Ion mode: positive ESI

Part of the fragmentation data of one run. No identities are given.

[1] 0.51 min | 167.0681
103.053 33
107.050 36
120.079 999
121.083 253
131.048 72
132.050 32
149.062 61
167.068 666

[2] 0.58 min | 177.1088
83.086 35
94.065 31
95.085 30
97.064 513
116.013 32
123.083 67
141.058 32
141.090 999
147.029 32
157.049 41
159.066 31
159.079 46
159.108 87
160.103 31
166.055 46

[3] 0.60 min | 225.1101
99.934 44
113.062 60
121.084 50
122.098 37
125.035 66
125.094 67
127.105 48
136.041 37
139.076 62
147.090 48
160.036 39
163.033 48
181.039 40
181.140 42
182.932 44
186.085 44
187.104 73
194.125 40
197.047 44
205.046 50
206.076 100
208.059 35
208.144 62
209.040 54
209.104 96
209.146 33
225.110 999

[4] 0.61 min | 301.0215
101.064 57
102.086 47
107.059 70
109.063 78
119.058 47
167.059 59
169.054 80
185.032 50
185.083 129
186.092 367
189.051 49
192.095 57
203.112 54
204.027 54
207.066 66
218.068 66
219.048 127
221.059 999
222.072 87
223.049 223
225.065 57
242.094 56
251.088 64
281.115 82
282.166 56
283.158 78
299.109 85
299.145 134

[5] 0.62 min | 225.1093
86.060 57
99.043 54
99.082 47
118.067 60
121.038 65
123.011 60
123.049 62
124.991 60
132.080 80
137.024 70
138.035 62
139.084 62
147.092 49
149.100 70
151.040 60
159.064 70
161.967 57
163.045 119
163.072 57
166.057 88
181.048 47
182.085 83
183.029 47
196.099 83
206.072 85
207.105 62
209.098 145
225.110 999

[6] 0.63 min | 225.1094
95.086 50
98.991 38
105.017 45
111.044 40
122.099 76
128.062 47
130.030 59
141.021 59
147.102 40
153.053 41
155.105 53
156.031 41
156.077 43
161.050 59
165.017 43
166.057 35
170.060 52
170.094 55
180.065 53
182.160 43
185.045 36
186.085 36
193.041 41
205.031 50
206.091 72
207.991 35
209.082 48
225.108 999

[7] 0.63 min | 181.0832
98.067 78
99.044 108
100.943 69
102.014 72
109.067 69
111.041 108
114.055 59
115.021 98
115.043 62
121.070 78
123.075 85
123.101 55
135.081 166
137.060 91
139.110 91
140.990 52
142.066 75
145.020 72
149.032 72
153.012 69
153.091 166
160.052 65
163.076 59
164.078 82
165.054 85
171.069 88
173.075 82
181.081 999

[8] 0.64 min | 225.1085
97.064 32
117.033 38
118.040 64
124.050 37
126.042 34
140.052 31
153.066 42
154.027 36
156.061 36
157.051 30
161.063 33
164.064 30
165.090 57
166.989 34
167.033 30
168.083 43
172.038 31
179.129 33
183.079 31
185.076 30
191.020 37
199.151 30
203.005 32
205.067 43
206.076 73
207.096 34
209.104 41
225.110 999

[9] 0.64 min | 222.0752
83.087 128
97.015 200
111.043 888
119.088 133
121.064 211
127.072 150
136.076 344
141.091 150
150.043 144
151.055 161
158.043 205
159.068 172
162.101 133
168.060 194
172.052 144
174.056 305
175.039 194
176.116 150
177.067 189
177.122 266
183.004 333
183.036 144
185.083 922
186.089 999
199.030 161
200.947 189
204.095 139
210.067 172

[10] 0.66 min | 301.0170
84.081 39
102.092 53
108.066 64
111.048 38
133.051 38
137.055 52
153.052 37
156.988 39
169.064 49
185.082 107
186.091 288
187.091 41
190.072 35
193.068 46
204.031 119
215.034 51
219.045 64
221.011 38
221.058 999
221.101 40
222.062 253
223.056 171
277.045 35
277.097 35
299.075 78
299.102 49
299.150 191
301.013 173

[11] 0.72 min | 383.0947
157.081 113
158.082 74
165.104 77
173.007 80
177.061 71
179.034 196
183.096 98
185.044 98
188.090 77
196.951 80
197.074 95
199.095 83
209.072 137
213.082 86
219.051 71
221.041 77
225.047 74
227.021 71
228.105 71
236.111 137
239.094 89
253.069 83
286.910 86
292.071 68
294.109 80
327.174 116
349.126 77
383.099 999

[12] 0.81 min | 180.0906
85.035 32
105.033 35
107.085 34
109.037 46
125.097 65
128.045 38
133.061 51
134.100 31
135.059 59
135.080 51
142.063 39
143.090 40
151.038 46
151.065 31
151.088 35
153.052 53
159.068 48
162.081 175
163.062 59
167.084 42
168.064 48
171.084 999
172.092 47
172.122 34
180.089 685

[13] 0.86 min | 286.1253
112.053 82
112.072 85
124.035 124
125.092 91
143.058 75
143.106 121
151.062 91
162.031 124
162.074 85
167.071 114
168.995 91
169.084 170
171.084 317
177.089 124
178.051 78
181.056 140
183.105 75
184.000 95
197.063 150
200.066 157
204.057 95
206.070 999
215.069 137
218.055 108
222.990 91
227.052 85
245.074 85
284.152 82

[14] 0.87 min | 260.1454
125.096 32
143.107 78
162.080 160
171.085 554
179.082 59
180.090 999
181.053 54
181.095 73
199.063 88
217.073 61

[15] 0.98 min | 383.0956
121.064 37
137.024 36
167.063 50
181.081 191
183.054 39
183.100 556
184.102 39
185.044 57
195.062 85
197.060 40
205.090 39
210.126 36
211.097 59
221.036 65
223.052 71
223.089 286
225.109 999
226.071 59
226.111 61
227.096 96
238.089 40
242.118 48
259.100 65
292.125 47
293.082 37
303.086 62
353.129 45
383.096 872

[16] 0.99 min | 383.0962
138.021 48
143.108 67
157.046 59
158.973 44
179.071 42
181.082 289
182.087 91
183.066 36
183.097 371
184.113 48
187.078 39
193.014 47
199.064 69
209.083 87
211.098 77
214.043 44
214.077 59
219.096 40
223.090 121
224.082 40
225.110 977
226.114 96
232.107 55
279.078 47
303.086 48
375.730 39
381.153 39
383.093 999

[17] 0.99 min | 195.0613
89.060 133
93.045 72
124.086 117
135.047 124
137.057 91
139.054 88
149.086 88
150.103 78
151.074 68
153.093 156
154.097 78
161.012 55
167.055 85
173.010 55
174.036 81
177.090 59
179.069 62
183.024 127
184.059 91
186.079 88
188.974 75
195.062 999

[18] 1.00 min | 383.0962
125.092 47
148.027 42
167.036 45
167.078 52
181.085 173
182.094 42
183.061 53
183.097 144
183.123 52
184.102 60
195.055 45
199.065 60
199.094 63
200.962 52
202.052 42
206.065 55
209.130 47
214.105 60
220.056 42
221.049 52
221.071 71
223.094 390
225.077 73
225.109 999
226.114 60
227.097 48
381.088 69
383.095 809

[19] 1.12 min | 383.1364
112.050 60
115.039 42
129.013 53
166.047 57
166.981 44
173.020 55
177.109 46
181.082 281
182.084 58
183.099 247
187.123 47
191.033 47
196.063 60
197.051 69
209.107 66
211.024 44
212.982 44
215.028 47
223.095 486
225.109 999
227.053 44
229.038 46
232.095 60
250.145 55
275.133 71
289.123 55
369.160 47
383.135 290

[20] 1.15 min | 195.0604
101.023 54
105.068 54
108.092 102
119.078 80
120.916 73
127.079 67
128.069 60
128.138 57
135.083 124
141.969 76
145.023 51
149.055 67
151.066 73
151.113 51
155.046 76
158.091 57
160.052 92
167.056 89
174.013 83
177.109 95
178.049 146
178.086 127
179.074 95
180.023 76
181.054 70
187.042 127
189.042 60
195.061 999

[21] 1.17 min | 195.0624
84.963 88
99.041 61
107.083 58
113.964 61
121.090 102
125.055 78
135.044 75
136.075 61
137.061 125
138.040 149
144.954 61
149.094 64
151.083 98
154.087 91
166.075 139
172.053 98
177.052 68
177.079 54
177.097 119
179.031 81
179.051 81
182.057 71
185.043 102
195.065 999

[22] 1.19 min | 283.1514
91.038 56
97.069 83
107.017 72
128.039 50
153.091 52
154.999 70
155.143 52
163.094 74
171.049 63
185.121 50
193.078 74
194.061 95
194.082 63
202.086 70
202.099 81
207.069 70
211.021 83
213.076 59
219.084 52
221.048 59
223.097 131
225.064 50
225.107 113
231.141 52
239.029 77
247.103 65
253.105 59
283.151 999

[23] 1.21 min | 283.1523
85.031 72
85.066 60
112.081 52
114.103 47
124.078 87
133.102 52
139.070 47
150.021 57
153.048 57
165.053 62
166.060 110
171.122 62
181.012 62
181.053 82
185.080 72
186.073 57
203.098 47
204.037 47
205.123 60
215.059 82
218.082 75
220.044 110
223.058 60
229.119 67
257.073 52
273.136 55
281.143 70
283.149 999

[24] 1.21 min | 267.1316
81.068 471
107.090 300
130.978 342
135.042 300
143.104 385
145.078 314
149.054 271
162.092 271
164.037 285
165.031 314
167.106 342
179.067 328
181.133 285
182.972 300
187.082 699
211.013 271
221.021 471
227.004 371
231.131 371
239.081 485
248.079 300
249.040 328
249.110 285
249.159 300
251.106 999
251.152 271
252.052 314
259.069 257

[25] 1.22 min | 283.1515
99.043 83
101.035 72
112.039 72
113.056 58
113.071 75
123.068 69
145.052 83
152.038 61
155.036 47
156.041 92
179.037 44
183.007 64
190.063 61
191.106 67
192.109 64
204.064 67
211.030 78
225.111 130
233.025 50
248.086 50
248.111 50
255.033 55
263.086 53
265.116 55
273.065 92
280.819 50
281.152 53
283.151 999

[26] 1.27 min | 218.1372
75.041 66
85.062 44
93.068 66
95.089 56
99.045 171
101.056 48
108.094 40
109.064 36
123.078 72
127.077 104
129.050 42
136.985 40
137.096 42
139.078 38
141.081 48
142.977 36
165.089 177
166.095 44
167.114 62
175.059 48
182.090 52
183.101 999
184.098 94
185.124 80
199.095 42
201.112 255
205.055 52
218.134 42

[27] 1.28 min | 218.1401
81.034 51
87.047 51
95.085 57
99.047 207
100.047 95
111.064 91
112.082 47
123.082 53
125.055 59
127.072 100
129.036 49
131.000 47
137.093 95
139.075 95
155.108 49
157.032 51
157.051 49
159.084 47
165.088 114
167.073 47
170.078 51
181.130 49
182.125 53
183.100 999
186.032 61
199.129 49
201.117 47
208.096 57

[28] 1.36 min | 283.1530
83.926 77
95.086 74
98.976 49
110.980 59
143.107 49
162.067 49
169.048 59
173.012 46
176.094 72
184.072 74
184.238 56
192.979 49
206.028 67
208.081 46
219.130 49
221.044 151
223.093 56
225.109 64
227.075 126
235.054 62
249.066 64
249.148 59
257.077 72
260.074 95
264.043 49
267.098 85
281.127 51
283.152 999

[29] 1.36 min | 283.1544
87.044 72
97.065 57
108.990 62
115.008 54
133.019 67
133.079 88
145.103 70
149.061 57
151.039 72
167.073 62
176.096 72
195.993 83
215.026 59
216.059 72
217.070 54
220.074 70
220.142 70
221.054 101
224.092 119
225.112 88
251.090 70
256.034 54
257.067 59
259.060 62
265.102 85
265.158 80
267.114 88
283.155 999

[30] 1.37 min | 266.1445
115.070 714
119.084 509
131.086 612
163.009 428
163.044 469
170.073 754
170.097 652
175.064 509
181.079 530
189.082 591
190.076 550
191.046 530
197.086 530
199.080 673
202.074 632
203.106 509
205.083 469
205.119 979
207.089 673
208.091 897
218.056 774
221.062 999
228.066 632
242.004 489
247.133 673
248.098 591
249.076 917
256.114 591

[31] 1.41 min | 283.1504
89.057 101
101.024 51
117.060 83
127.113 61
128.069 47
133.079 67
143.099 57
147.047 51
153.094 39
165.087 63
189.092 77
196.141 47
198.074 59
209.040 39
209.092 55
211.099 41
239.061 87
243.067 53
257.081 39
259.089 49
264.029 53
265.136 59
267.153 43
268.120 47
275.076 45
281.130 83
281.169 47
283.151 999

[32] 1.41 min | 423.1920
123.043 61
139.040 159
223.093 999
224.098 80
225.109 442
226.114 55
227.090 35
291.086 236

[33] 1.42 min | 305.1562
97.065 29
122.029 40
123.041 24
130.045 36
137.059 102
149.097 27
151.041 44
152.072 24
155.070 43
167.067 26
171.034 32
173.127 25
184.978 31
185.150 23
193.082 49
202.084 24
203.042 25
204.105 27
207.062 25
241.088 56
243.039 24
244.084 24
249.108 28
255.069 23
271.048 23
303.097 25
303.146 26
305.158 999

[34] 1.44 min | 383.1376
97.102 83
101.059 51
141.054 62
152.067 47
165.053 51
183.099 446
184.071 45
188.983 72
199.091 57
202.018 74
204.100 64
211.087 49
221.055 45
223.031 53
223.094 999
224.103 104
225.108 304
225.836 45
227.093 96
233.114 47
239.062 55
249.040 47
271.109 72
292.121 55
321.158 53
362.011 49
363.161 47
381.171 55

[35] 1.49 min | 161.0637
105.073 95
114.048 79
115.889 63
120.028 98
125.059 113
138.051 129
139.032 69
139.054 88
147.052 186
153.019 91
161.064 999

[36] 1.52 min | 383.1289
135.077 57
159.043 79
169.121 55
180.987 87
181.089 186
182.031 52
183.098 350
184.106 64
193.084 50
200.091 166
207.064 52
213.119 57
218.080 57
221.082 146
223.095 999
224.101 134
225.078 59
232.073 67
239.987 52
250.079 74
251.055 55
252.131 57
253.997 52
275.083 55
300.105 94
347.159 67
381.065 79
383.125 508

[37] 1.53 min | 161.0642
79.058 59
88.082 62
111.028 64
113.035 67
113.066 99
117.037 92
124.991 52
126.042 126
129.037 69
138.043 198
139.052 273
142.050 77
143.068 77
145.082 45
147.048 154
161.065 999

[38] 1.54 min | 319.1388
107.089 300
115.037 366
125.097 333
148.093 416
169.122 450
177.056 450
185.104 466
186.093 450
191.065 333
211.079 366
212.076 533
216.066 483
216.134 450
217.130 350
253.085 333
261.126 666
262.135 733
263.154 433
266.140 350
272.095 383
275.120 416
285.208 333
302.202 500
303.114 399
303.151 999
304.081 450
304.118 350
317.244 399

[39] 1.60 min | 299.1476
89.060 362
106.054 53
123.066 45
132.053 45
133.086 174
137.061 49
151.073 53
162.091 47
163.071 65
165.023 65
170.098 70
177.109 65
194.074 53
204.077 59
209.124 63
214.123 47
218.110 66
235.061 65
239.140 76
246.049 57
247.047 51
265.102 59
279.105 53
280.124 51
281.117 68
283.176 999
297.161 113
299.148 379

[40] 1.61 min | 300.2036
89.061 125
90.041 54
91.064 48
133.086 211
134.092 40
137.061 478
145.015 43
148.075 53
163.041 41
167.068 63
177.112 125
178.115 45
203.059 48
205.038 91
205.122 45
217.103 64
235.096 41
251.073 41
259.087 46
265.071 45
265.103 49
273.132 43
281.123 46
281.151 51
283.175 999
284.173 117
289.022 41
298.125 49

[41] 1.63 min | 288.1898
113.070 70
119.048 70
123.042 601
139.001 33
139.015 42
139.038 999
140.107 46
147.045 181
147.115 30
151.037 48
161.058 117
163.036 60
165.056 103
169.045 88
179.035 42
181.052 59
182.150 52
207.066 117
225.158 240
237.901 31
257.074 31
269.108 50
271.172 133
272.165 87
279.090 37
288.193 53

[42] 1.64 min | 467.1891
86.095 81
169.068 97
171.101 89
209.075 100
223.098 122
233.041 78
241.102 95
253.114 92
262.080 105
265.102 132
267.083 103
267.119 429
268.108 67
268.136 67
281.100 76
283.145 111
297.127 84
307.108 97
314.084 105
325.055 70
341.097 78
349.112 73
378.123 81
390.128 84
392.247 70
404.160 78
409.073 76
467.190 999

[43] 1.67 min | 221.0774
116.985 60
129.070 49
133.071 85
135.040 72
137.097 47
139.076 109
140.143 57
145.053 85
149.133 72
159.001 62
163.071 57
167.036 85
167.110 52
176.036 62
177.033 83
179.115 80
181.038 41
185.081 72
187.089 52
188.037 80
201.152 60
221.079 999

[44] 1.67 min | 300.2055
87.042 81
89.058 184
99.043 72
131.077 43
133.086 411
137.058 210
140.993 41
146.996 45
167.067 45
177.112 247
178.120 63
181.082 77
195.050 43
195.099 72
199.030 48
217.053 48
228.081 77
239.150 74
240.153 46
257.069 43
264.105 52
269.131 54
278.074 52
281.140 55
281.200 61
283.174 999
284.182 86
300.204 54

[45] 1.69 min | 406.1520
104.076 59
105.070 55
151.037 393
165.052 55
167.068 59
168.071 69
170.069 78
187.073 65
206.084 86
209.084 72
219.091 61
221.070 107
223.087 122
235.101 74
236.063 120
238.073 59
247.054 67
247.096 61
251.800 101
281.066 55
301.110 65
303.085 999
303.120 133
304.093 156
321.124 76
328.134 57
347.178 59
374.971 55

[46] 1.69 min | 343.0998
85.031 80
123.041 77
123.059 114
141.059 97
151.074 114
154.057 90
155.069 127
163.074 134
164.020 77
165.057 215
167.044 84
173.078 84
181.047 999
183.090 90
193.051 205
199.054 104
225.072 111
233.093 90
235.158 104
249.086 174
264.093 148
311.100 80
325.090 134
327.069 94
327.180 111
335.094 101
341.115 87
341.152 84

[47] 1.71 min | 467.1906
125.022 39
139.039 30
153.089 30
161.064 29
209.086 30
227.034 28
239.134 29
240.096 45
241.095 34
247.035 29
247.090 43
249.159 40
253.052 34
255.123 52
265.110 41
265.137 38
266.107 32
267.122 152
269.105 33
269.133 39
279.032 37
279.096 32
283.159 74
297.124 56
321.095 33
351.161 30
465.138 32
467.185 999

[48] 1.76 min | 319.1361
81.067 26
99.105 24
107.083 40
108.101 27
114.072 37
118.080 36
138.042 32
169.085 25
175.040 24
177.081 30
184.061 27
185.083 35
195.136 27
200.103 166
207.088 31
211.112 32
214.016 24
219.035 25
223.130 26
226.081 25
233.027 26
244.098 32
261.131 94
283.077 32
301.128 48
303.140 51
317.165 36
319.138 999

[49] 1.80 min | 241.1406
83.050 59
89.066 67
101.060 61
102.091 76
123.080 72
124.040 55
135.081 72
141.084 72
145.103 59
149.096 133
149.134 80
151.040 82
153.055 84
153.087 57
155.117 65
181.051 105
181.077 97
182.071 67
187.074 53
189.093 65
202.011 57
205.085 84
216.082 80
218.043 55
221.096 57
223.135 118
225.106 69
241.140 999

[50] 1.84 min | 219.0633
87.048 160
105.071 192
113.982 160
123.011 166
126.102 205
130.123 166
134.047 186
135.019 199
137.036 237
141.084 135
145.056 211
145.084 160
155.026 141
160.031 160
164.052 135
165.092 186
177.017 166
183.093 256
184.109 224
190.015 218
191.065 243
196.067 192
197.057 147
199.040 205
201.060 154
201.091 141
210.036 186
219.062 999

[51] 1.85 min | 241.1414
115.040 88
121.063 45
123.082 63
137.030 57
149.092 45
153.050 51
153.091 47
154.961 59
159.994 49
161.125 88
165.088 47
176.994 43
181.089 78
182.046 45
183.100 110
196.097 49
197.068 49
204.033 45
205.085 55
207.086 100
211.763 47
218.041 74
219.100 47
223.052 47
223.092 69
223.117 57
239.123 78
241.142 999
